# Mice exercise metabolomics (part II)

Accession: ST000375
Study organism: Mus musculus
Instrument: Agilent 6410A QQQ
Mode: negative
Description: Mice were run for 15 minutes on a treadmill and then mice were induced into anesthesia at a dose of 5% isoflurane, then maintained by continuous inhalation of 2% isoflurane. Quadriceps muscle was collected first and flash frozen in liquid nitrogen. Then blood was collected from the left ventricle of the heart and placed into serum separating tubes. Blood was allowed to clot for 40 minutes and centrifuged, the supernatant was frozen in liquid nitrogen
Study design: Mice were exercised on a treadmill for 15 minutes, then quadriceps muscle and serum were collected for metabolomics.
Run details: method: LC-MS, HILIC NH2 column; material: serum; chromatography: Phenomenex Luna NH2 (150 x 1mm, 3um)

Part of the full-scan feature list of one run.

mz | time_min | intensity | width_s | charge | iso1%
194.906 | 18.38 | 3.4e3 | 7 | - | -
275.018 | 18.39 | 1.5e5 | 7 | 1 | 7
316.976 | 18.39 | 4.0e3 | 6 | - | -
456.968 | 18.39 | 3.4e3 | 6 | - | -
430.974 | 18.39 | 2.6e3 | 5 | - | -
980.016 | 18.43 | 6.7e4 | 373 | - | -
955.972 | 18.43 | 2.8e4 | 154 | - | -
982.013 | 18.43 | 3.9e3 | 373 | - | -
234.922 | 18.43 | 2.3e3 | 7 | - | -
207.074 | 18.56 | 4.0e3 | 16 | - | -
255.237 | 18.56 | 3.4e3 | 18 | 1 | 18
85.034 | 18.56 | 2.6e3 | 13 | - | -
372.974 | 18.59 | 1.9e4 | 17 | 1 | 20
371.977 | 18.59 | 4.3e3 | 18 | - | -
191.024 | 18.61 | 3.9e5 | 10 | 1 | 7
173.012 | 18.61 | 4.2e4 | 9 | 1 | 7
294.997 | 18.61 | 3.5e4 | 10 | 1 | 13
764.052 | 18.61 | 1.9e4 | 9 | 1 | 27
391.036 | 18.61 | 1.8e4 | 6 | - | -
111.012 | 18.61 | 1.0e4 | 10 | - | -
129.023 | 18.61 | 1.0e4 | 10 | 1 | 7
294.001 | 18.61 | 8.4e3 | 13 | - | -
155.002 | 18.61 | 7.3e3 | 10 | - | -
147.033 | 18.61 | 5.2e3 | 10 | - | -
390.038 | 18.61 | 4.5e3 | 7 | - | -
248.978 | 18.61 | 2.9e3 | 15 | - | -
642.004 | 18.61 | 2.3e3 | 9 | 1 | 25
742.070 | 18.63 | 2.3e5 | 9 | 1 | 25
620.022 | 18.63 | 5.9e4 | 9 | 1 | 19
117.022 | 18.63 | 1.0e4 | 7 | 1 | 6
425.095 | 18.63 | 3.1e3 | 9 | 1 | 25
197.044 | 18.69 | 1.1e5 | 9 | - | -
300.017 | 18.69 | 6.6e3 | 8 | - | -
134.039 | 18.69 | 2.5e3 | 6 | - | -
179.032 | 18.69 | 2.3e3 | 8 | - | -
301.018 | 18.71 | 2.5e4 | 9 | - | -
378.995 | 18.71 | 2.3e4 | 9 | - | -
116.028 | 18.71 | 1.4e4 | 8 | - | -
300.021 | 18.71 | 7.0e3 | 10 | - | -
377.998 | 18.71 | 6.8e3 | 9 | - | -
417.098 | 18.71 | 5.3e3 | 9 | - | -
196.039 | 18.71 | 3.3e3 | 9 | - | -
134.042 | 18.71 | 3.0e3 | 9 | - | -
431.114 | 18.71 | 2.6e3 | 5 | - | -
301.014 | 18.73 | 2.4e4 | 8 | 1 | 8
255.235 | 18.73 | 3.9e3 | 43 | - | -
378.992 | 18.74 | 2.5e4 | 8 | 1 | 14
377.994 | 18.74 | 7.1e3 | 9 | - | -
206.969 | 18.74 | 6.2e3 | 9 | - | -
207.071 | 18.74 | 4.2e3 | 41 | - | -
456.971 | 18.74 | 3.2e3 | 8 | 1 | 21
226.943 | 18.78 | 6.7e3 | 9 | - | -
366.936 | 18.78 | 6.5e3 | 7 | 1 | 18
370.979 | 18.78 | 5.8e3 | 9 | - | -
444.916 | 18.78 | 2.6e3 | 6 | - | -
226.947 | 18.79 | 6.5e3 | 9 | - | -
206.973 | 18.79 | 6.3e3 | 8 | - | -
197.813 | 18.79 | 2.4e3 | 16 | - | -
196.978 | 18.84 | 3.3e3 | 6 | - | -
184.988 | 18.93 | 6.0e4 | 8 | - | -
262.965 | 18.93 | 8.1e3 | 7 | 1 | 9
370.979 | 18.93 | 2.8e3 | 6 | - | -
166.977 | 18.93 | 2.7e3 | 7 | - | -
340.942 | 18.94 | 1.1e4 | 8 | 1 | 12
418.919 | 18.94 | 3.8e3 | 7 | 1 | 18
286.914 | 19.06 | 1.3e4 | 26 | - | -
154.950 | 19.06 | 5.7e3 | 47 | - | -
234.924 | 19.06 | 3.3e3 | 24 | - | -
208.937 | 19.08 | 1.5e4 | 27 | - | -
172.960 | 19.08 | 1.1e4 | 41 | 1 | 10
210.934 | 19.08 | 6.8e3 | 26 | - | -
233.926 | 19.08 | 3.6e3 | 25 | - | -
292.894 | 19.08 | 2.6e3 | 24 | - | -
197.809 | 19.08 | 2.6e3 | 45 | - | -
364.892 | 19.08 | 2.3e3 | 23 | - | -
232.927 | 19.13 | 2.0e4 | 26 | - | -
288.913 | 19.13 | 5.9e3 | 23 | - | -
258.923 | 19.13 | 4.4e3 | 40 | 1 | 19
234.920 | 19.21 | 4.8e3 | 4 | - | -
400.908 | 19.24 | 6.1e3 | 9 | 1 | 38
166.977 | 19.26 | 5.8e4 | 8 | 1 | 20
334.959 | 19.26 | 2.3e4 | 6 | 1 | 36
78.961 | 19.26 | 2.2e4 | 8 | - | -
244.954 | 19.26 | 1.8e4 | 8 | 1 | 27
322.931 | 19.26 | 1.8e4 | 9 | 1 | 32
226.943 | 19.26 | 1.2e4 | 8 | 1 | 22
148.967 | 19.26 | 9.5e3 | 8 | 1 | 20
156.939 | 19.26 | 7.3e3 | 8 | - | -
394.924 | 19.26 | 3.3e3 | 5 | - | -
376.916 | 19.26 | 2.5e3 | 5 | - | -
210.936 | 19.36 | 5.9e3 | 5 | - | -
173.005 | 19.39 | 2.9e3 | 17 | - | -
191.022 | 19.41 | 1.6e4 | 24 | - | -
322.930 | 19.43 | 5.2e3 | 9 | - | -
426.023 | 19.44 | 2.0e5 | 9 | 1 | 13
448.004 | 19.44 | 1.0e4 | 9 | 1 | 15
504.000 | 19.44 | 6.2e3 | 9 | 1 | 19
184.987 | 19.44 | 3.5e3 | 14 | - | -
194.908 | 19.44 | 2.9e3 | 15 | - | -
853.051 | 19.46 | 4.8e3 | 7 | 1 | 22
581.979 | 19.46 | 4.0e3 | 6 | - | -
483.982 | 19.48 | 3.1e3 | 7 | - | -
258.924 | 19.64 | 5.2e3 | 54 | - | -
312.910 | 19.64 | 4.0e3 | 57 | - | -
292.893 | 19.69 | 2.5e3 | 24 | - | -
286.914 | 19.71 | 1.4e4 | 53 | - | -
233.927 | 19.71 | 3.6e3 | 46 | - | -
364.892 | 19.74 | 2.7e3 | 43 | - | -
210.934 | 19.76 | 6.9e3 | 33 | - | -
232.927 | 19.83 | 2.2e4 | 46 | - | -
208.937 | 19.84 | 1.6e4 | 49 | - | -
288.912 | 19.84 | 6.4e3 | 40 | - | -
234.925 | 19.84 | 3.7e3 | 28 | - | -
191.024 | 19.94 | 6.9e3 | 38 | - | -
338.991 | 19.96 | 4.6e4 | 8 | - | -
360.971 | 19.96 | 4.1e3 | 8 | - | -
360.976 | 19.98 | 5.4e3 | 10 | - | -
339.999 | 19.98 | 3.7e3 | 8 | - | -
345.012 | 19.99 | 8.0e3 | 8 | - | -
197.811 | 19.99 | 2.8e3 | 43 | - | -
136.939 | 20.11 | 2.3e3 | 62 | - | -
287.915 | 20.11 | 2.3e3 | 43 | - | -
234.922 | 20.21 | 2.4e3 | 8 | - | -
830.102 | 20.24 | 2.1e4 | 9 | 1 | 32
464.002 | 20.24 | 6.8e3 | 9 | 1 | 16
832.082 | 20.24 | 6.3e3 | 9 | 1 | 32
414.550 | 20.24 | 3.5e3 | 9 | 2 | 47
255.236 | 20.24 | 3.4e3 | 111 | - | -
808.120 | 20.26 | 3.3e5 | 8 | 1 | 28
442.020 | 20.26 | 1.2e5 | 9 | 1 | 13
403.558 | 20.26 | 8.6e4 | 9 | 2 | 30
433.541 | 20.26 | 4.7e3 | 9 | 2 | 38
850.078 | 20.26 | 4.6e3 | 8 | 1 | 32
134.050 | 20.26 | 3.8e3 | 9 | - | -
472.530 | 20.26 | 3.5e3 | 6 | 2 | 44
928.053 | 20.26 | 3.2e3 | 6 | 1 | 40
846.073 | 20.26 | 2.5e3 | 9 | - | -
597.973 | 20.26 | 2.5e3 | 9 | 1 | 25
519.996 | 20.28 | 4.2e3 | 9 | - | -
776.075 | 20.29 | 5.7e3 | 8 | 1 | 25
665.043 | 20.29 | 5.1e3 | 7 | 1 | 21
338.995 | 20.31 | 2.7e3 | 15 | - | -
194.911 | 20.33 | 3.0e3 | 36 | 1 | 21
154.950 | 20.34 | 6.5e3 | 63 | - | -
258.923 | 20.34 | 4.4e3 | 6 | - | -
760.081 | 20.34 | 2.7e3 | 9 | 1 | 29
766.109 | 20.53 | 3.1e3 | 16 | 1 | 33
154.951 | 20.56 | 7.6e3 | 22 | - | -
210.935 | 20.58 | 6.8e3 | 65 | - | -
208.937 | 20.61 | 1.5e4 | 65 | - | -
287.914 | 20.66 | 2.4e3 | 22 | - | -
207.072 | 20.68 | 4.5e3 | 108 | - | -
184.990 | 20.83 | 3.8e3 | 7 | - | -
191.022 | 20.86 | 3.2e3 | 69 | - | -
184.987 | 20.88 | 3.6e3 | 10 | - | -
232.927 | 20.99 | 2.1e4 | 64 | - | -
292.894 | 21.04 | 3.0e3 | 67 | - | -
286.915 | 21.13 | 1.3e4 | 65 | - | -
364.891 | 21.13 | 2.8e3 | 178 | - | -
288.916 | 21.21 | 5.5e3 | 8 | - | -
406.544 | 21.23 | 3.8e3 | 10 | - | -
234.925 | 21.23 | 3.3e3 | 62 | - | -
154.950 | 21.24 | 7.6e3 | 42 | - | -
207.071 | 21.29 | 4.1e3 | 8 | - | -
336.901 | 21.34 | 6.1e3 | 85 | - | -
255.235 | 21.34 | 3.0e3 | 59 | - | -
258.924 | 21.36 | 6.4e3 | 61 | - | -
232.927 | 21.41 | 2.2e4 | 115 | - | -
234.926 | 21.44 | 3.2e3 | 61 | 1 | 16
292.896 | 21.44 | 3.0e3 | 7 | - | -
175.046 | 21.46 | 7.5e3 | 184 | - | -
172.961 | 21.48 | 1.5e4 | 23 | - | -
210.935 | 21.48 | 6.0e3 | 115 | - | -
233.928 | 21.48 | 3.7e3 | 63 | - | -
247.044 | 21.48 | 2.7e3 | 66 | - | -
287.915 | 21.53 | 2.3e3 | 20 | - | -
426.025 | 21.68 | 7.1e3 | 10 | - | -
474.845 | 21.68 | 3.1e3 | 19 | - | -
505.991 | 21.69 | 9.3e4 | 9 | 1 | 14
527.971 | 21.69 | 1.1e4 | 10 | 1 | 17
191.024 | 21.73 | 2.4e3 | 32 | - | -
292.895 | 22.04 | 3.0e3 | 48 | - | -
172.961 | 22.11 | 1.6e4 | 27 | - | -
172.961 | 22.21 | 1.5e4 | 7 | - | -
154.950 | 22.24 | 9.4e3 | 84 | - | -
208.937 | 22.27 | 1.4e4 | 66 | - | -
175.046 | 22.27 | 8.6e3 | 66 | - | -
233.925 | 22.27 | 3.7e3 | 6 | - | -
234.924 | 22.27 | 3.4e3 | 30 | - | -
288.912 | 22.32 | 5.8e3 | 38 | 1 | 19
207.072 | 22.36 | 4.6e3 | 80 | - | -
255.238 | 22.37 | 2.8e3 | 6 | - | -
173.961 | 22.46 | 2.4e3 | 87 | - | -
521.986 | 22.52 | 5.8e4 | 10 | 1 | 14
543.966 | 22.52 | 8.2e3 | 10 | - | -
442.019 | 22.52 | 5.4e3 | 13 | 1 | 17
292.893 | 22.57 | 3.0e3 | 31 | 1 | 28
255.235 | 22.57 | 2.8e3 | 16 | - | -
247.044 | 22.62 | 2.8e3 | 58 | - | -
136.939 | 22.66 | 3.3e3 | 90 | - | -
330.921 | 22.66 | 2.9e3 | 143 | - | -
257.927 | 22.69 | 2.4e3 | 9 | - | -
255.234 | 22.72 | 2.8e3 | 9 | - | -
208.940 | 22.82 | 1.3e4 | 6 | - | -
234.927 | 22.82 | 3.0e3 | 15 | 1 | 13
292.897 | 22.84 | 2.9e3 | 17 | - | -
288.916 | 22.87 | 5.3e3 | 13 | - | -
172.963 | 22.92 | 1.7e4 | 14 | - | -
247.047 | 22.92 | 2.8e3 | 10 | 1 | 17
233.926 | 22.94 | 3.7e3 | 23 | - | -
286.917 | 22.96 | 1.2e4 | 14 | - | -
258.926 | 22.96 | 8.2e3 | 10 | - | -
335.906 | 22.97 | 2.4e3 | 34 | - | -
172.959 | 23.09 | 1.9e4 | 26 | - | -
207.072 | 23.09 | 4.6e3 | 30 | - | -
286.914 | 23.11 | 1.2e4 | 24 | - | -
208.936 | 23.12 | 1.3e4 | 26 | - | -
288.911 | 23.12 | 5.4e3 | 26 | - | -
292.894 | 23.12 | 3.1e3 | 27 | - | -
258.924 | 23.16 | 8.6e3 | 116 | - | -
255.236 | 23.16 | 2.8e3 | 33 | - | -
232.930 | 23.19 | 2.0e4 | 10 | - | -
172.963 | 23.19 | 1.9e4 | 10 | - | -
336.901 | 23.19 | 7.6e3 | 98 | - | -
175.045 | 23.21 | 8.4e3 | 23 | - | -
330.921 | 23.24 | 3.4e3 | 34 | 1 | 32
396.867 | 23.26 | 4.3e3 | 180 | - | -
136.938 | 23.26 | 3.7e3 | 26 | - | -
314.908 | 23.26 | 2.5e3 | 16 | - | -
966.001 | 23.27 | 1.0e4 | 286 | 1 | 31
154.952 | 23.27 | 9.9e3 | 10 | - | -
207.074 | 23.27 | 4.9e3 | 10 | - | -
233.930 | 23.27 | 3.1e3 | 10 | - | -
980.016 | 23.29 | 8.6e4 | 179 | 1 | 21
955.972 | 23.29 | 3.4e4 | 69 | 1 | 22
978.978 | 23.29 | 8.0e3 | 4 | - | -
805.987 | 23.29 | 7.6e3 | 60 | - | -
312.910 | 23.29 | 4.9e3 | 173 | - | -
996.011 | 23.29 | 4.7e3 | 286 | - | -
982.996 | 23.29 | 2.9e3 | 64 | - | -
1040.038 | 23.29 | 2.9e3 | 3 | 1 | 25
337.902 | 23.46 | 2.6e3 | 208 | - | -
364.892 | 23.49 | 2.6e3 | 54 | - | -
255.236 | 23.52 | 2.7e3 | 35 | - | -
258.924 | 23.54 | 9.1e3 | 84 | - | -
286.915 | 23.61 | 1.2e4 | 59 | - | -
330.922 | 23.64 | 3.3e3 | 49 | - | -
232.928 | 23.66 | 2.1e4 | 16 | - | -
175.046 | 23.67 | 9.5e3 | 33 | - | -
396.868 | 23.77 | 4.3e3 | 194 | - | -
234.924 | 23.77 | 3.1e3 | 19 | - | -
335.905 | 23.77 | 2.4e3 | 52 | - | -
172.963 | 23.79 | 1.9e4 | 8 | - | -
233.927 | 23.84 | 3.7e3 | 59 | - | -
232.928 | 23.91 | 2.1e4 | 62 | - | -
257.927 | 23.91 | 2.5e3 | 30 | - | -
208.938 | 23.97 | 1.3e4 | 33 | - | -
234.924 | 24.02 | 2.9e3 | 14 | 1 | 15
175.049 | 24.09 | 9.3e3 | 17 | - | -
234.928 | 24.11 | 3.0e3 | 18 | - | -
208.939 | 24.14 | 1.4e4 | 27 | - | -
255.237 | 24.14 | 2.7e3 | 15 | - | -
292.895 | 24.16 | 3.6e3 | 59 | - | -
136.940 | 24.27 | 3.7e3 | 62 | - | -
210.935 | 24.32 | 6.1e3 | 78 | - | -
336.901 | 24.36 | 8.3e3 | 82 | - | -
173.961 | 24.37 | 2.6e3 | 85 | - | -
207.073 | 24.47 | 5.5e3 | 113 | - | -
292.895 | 24.47 | 3.5e3 | 164 | - | -
247.045 | 24.47 | 3.1e3 | 50 | - | -
314.909 | 24.56 | 2.6e3 | 104 | - | -
208.937 | 24.62 | 1.4e4 | 47 | - | -
247.044 | 24.62 | 3.0e3 | 10 | - | -
154.949 | 24.66 | 1.1e4 | 11 | - | -
136.941 | 24.67 | 3.9e3 | 18 | - | -
247.047 | 24.76 | 3.2e3 | 10 | - | -
233.927 | 24.77 | 3.8e3 | 34 | - | -
154.952 | 24.82 | 1.1e4 | 21 | - | -
207.075 | 24.82 | 5.3e3 | 7 | - | -
336.904 | 24.84 | 8.4e3 | 6 | - | -
336.900 | 24.89 | 8.2e3 | 28 | - | -
136.938 | 24.91 | 3.6e3 | 11 | - | -
364.892 | 24.96 | 2.6e3 | 48 | - | -
174.959 | 25.01 | 2.3e3 | 128 | - | -
288.913 | 25.02 | 5.6e3 | 117 | - | -
257.926 | 25.02 | 2.3e3 | 11 | - | -
247.044 | 25.04 | 3.4e3 | 13 | - | -
257.929 | 25.09 | 2.8e3 | 46 | - | -
136.941 | 25.14 | 3.3e3 | 13 | - | -
258.924 | 25.16 | 9.2e3 | 50 | - | -
335.905 | 25.19 | 2.5e3 | 66 | - | -
174.963 | 25.24 | 2.3e3 | 15 | - | -
314.914 | 25.24 | 2.3e3 | 11 | - | -
474.845 | 25.32 | 2.7e3 | 191 | - | -
258.928 | 25.36 | 8.8e3 | 11 | - | -
234.926 | 25.41 | 3.3e3 | 84 | 1 | 15
314.909 | 25.42 | 2.5e3 | 29 | - | -
210.936 | 25.46 | 6.5e3 | 37 | - | -
337.900 | 25.49 | 2.3e3 | 11 | - | -
330.922 | 25.51 | 4.2e3 | 170 | - | -
312.911 | 25.52 | 5.7e3 | 228 | - | -
208.938 | 25.57 | 1.4e4 | 34 | - | -
136.940 | 25.59 | 3.5e3 | 58 | - | -
154.951 | 25.69 | 1.2e4 | 53 | - | -
288.912 | 25.72 | 5.6e3 | 47 | - | -
314.910 | 25.72 | 2.6e3 | 48 | - | -
173.962 | 25.74 | 2.8e3 | 89 | - | -
364.892 | 25.76 | 3.1e3 | 81 | - | -
232.930 | 25.81 | 2.1e4 | 14 | - | -
207.074 | 25.81 | 6.0e3 | 19 | - | -
208.937 | 25.84 | 1.4e4 | 14 | - | -
336.899 | 25.84 | 8.9e3 | 11 | - | -
210.934 | 25.87 | 6.0e3 | 11 | - | -
207.072 | 25.87 | 5.5e3 | 34 | - | -
234.924 | 25.87 | 3.2e3 | 23 | 1 | 22
255.236 | 25.87 | 2.7e3 | 129 | - | -
172.964 | 25.89 | 2.1e4 | 9 | - | -
312.914 | 25.89 | 5.1e3 | 9 | - | -
288.915 | 25.94 | 5.5e3 | 23 | 1 | 16
966.001 | 26.01 | 7.2e3 | 212 | - | -
330.925 | 26.02 | 3.3e3 | 12 | - | -
336.903 | 26.04 | 8.7e3 | 97 | - | -
258.925 | 26.06 | 8.8e3 | 40 | - | -
234.927 | 26.09 | 3.2e3 | 32 | - | -
207.075 | 26.12 | 5.7e3 | 22 | - | -
310.905 | 26.12 | 2.5e3 | 168 | - | -
175.047 | 26.16 | 1.0e4 | 132 | - | -
207.071 | 26.24 | 5.5e3 | 13 | - | -
172.961 | 26.26 | 2.2e4 | 180 | - | -
154.952 | 26.31 | 1.2e4 | 24 | - | -
232.926 | 26.32 | 2.1e4 | 8 | - | -
232.930 | 26.34 | 2.1e4 | 24 | - | -
335.906 | 26.34 | 2.4e3 | 86 | - | -
247.045 | 26.39 | 3.8e3 | 78 | - | -
233.930 | 26.41 | 3.6e3 | 84 | - | -
257.932 | 26.41 | 2.4e3 | 14 | - | -
258.927 | 26.46 | 9.3e3 | 15 | - | -
364.897 | 26.49 | 2.4e3 | 7 | - | -
314.912 | 26.54 | 2.5e3 | 38 | - | -
364.892 | 26.57 | 2.3e3 | 11 | - | -
330.926 | 26.61 | 3.9e3 | 32 | 1 | 31
258.926 | 26.62 | 8.9e3 | 38 | - | -
257.929 | 26.62 | 2.5e3 | 39 | - | -
234.927 | 26.67 | 3.2e3 | 11 | 1 | 19
233.930 | 26.71 | 3.9e3 | 35 | - | -
247.046 | 26.72 | 4.5e3 | 17 | - | -
174.962 | 26.72 | 2.6e3 | 34 | - | -
210.939 | 26.76 | 8.1e3 | 20 | 1 | 13
172.963 | 26.79 | 2.4e4 | 30 | - | -
154.952 | 26.79 | 1.3e4 | 30 | - | -
207.077 | 26.84 | 7.2e3 | 15 | - | -
173.966 | 26.86 | 2.8e3 | 15 | - | -
136.942 | 26.87 | 3.8e3 | 61 | - | -
234.931 | 26.87 | 3.3e3 | 15 | - | -
433.299 | 26.89 | 2.4e3 | 41 | - | -
487.287 | 26.91 | 3.5e3 | 44 | - | -
208.939 | 26.92 | 2.0e4 | 41 | - | -
364.895 | 26.96 | 2.8e3 | 41 | - | -
175.049 | 26.97 | 1.4e4 | 29 | - | -
235.187 | 26.97 | 3.1e3 | 17 | - | -
209.942 | 26.97 | 2.8e3 | 23 | - | -
288.914 | 27.02 | 6.4e3 | 65 | - | -
234.932 | 27.02 | 3.7e3 | 10 | - | -
227.211 | 27.02 | 2.9e3 | 10 | - | -
232.929 | 27.04 | 2.2e4 | 36 | - | -
265.152 | 27.04 | 8.9e3 | 10 | - | -
255.237 | 27.04 | 6.4e3 | 66 | - | -
136.941 | 27.04 | 3.0e3 | 43 | - | -
227.205 | 27.04 | 2.5e3 | 19 | - | -
265.158 | 27.06 | 7.9e3 | 7 | - | -
330.929 | 27.06 | 2.8e3 | 7 | - | -
208.943 | 27.07 | 2.0e4 | 29 | - | -
207.079 | 27.07 | 8.3e3 | 10 | - | -
248.977 | 27.09 | 2.5e4 | 24 | - | -
312.918 | 27.11 | 3.2e3 | 10 | - | -
235.187 | 27.11 | 2.6e3 | 43 | - | -
234.926 | 27.14 | 3.6e3 | 78 | - | -
283.268 | 27.14 | 2.9e3 | 92 | - | -
174.959 | 27.16 | 2.3e3 | 44 | - | -
286.916 | 27.17 | 1.4e4 | 214 | - | -
210.936 | 27.21 | 8.7e3 | 67 | - | -
287.916 | 27.22 | 2.5e3 | 48 | - | -
288.913 | 27.24 | 7.3e3 | 66 | - | -
209.939 | 27.27 | 2.3e3 | 52 | - | -
175.047 | 27.29 | 1.5e4 | 36 | - | -
154.951 | 27.32 | 7.2e3 | 50 | - | -
207.074 | 27.36 | 9.5e3 | 64 | - | -
194.911 | 27.54 | 3.0e3 | 47 | - | -
157.128 | 27.56 | 3.0e3 | 43 | - | -
232.928 | 27.64 | 1.9e4 | 30 | - | -
249.042 | 27.76 | 2.9e3 | 20 | - | -
175.048 | 27.79 | 1.5e4 | 14 | - | -
283.270 | 27.81 | 2.3e3 | 14 | 1 | 26
194.910 | 27.84 | 3.2e3 | 27 | 1 | 23
207.073 | 27.86 | 9.9e3 | 22 | - | -
312.914 | 28.04 | 3.1e3 | 7 | - | -
194.913 | 28.06 | 2.6e3 | 5 | - | -
288.917 | 28.07 | 5.3e3 | 9 | - | -
255.238 | 28.09 | 4.1e3 | 7 | - | -
210.935 | 28.12 | 6.9e3 | 22 | - | -
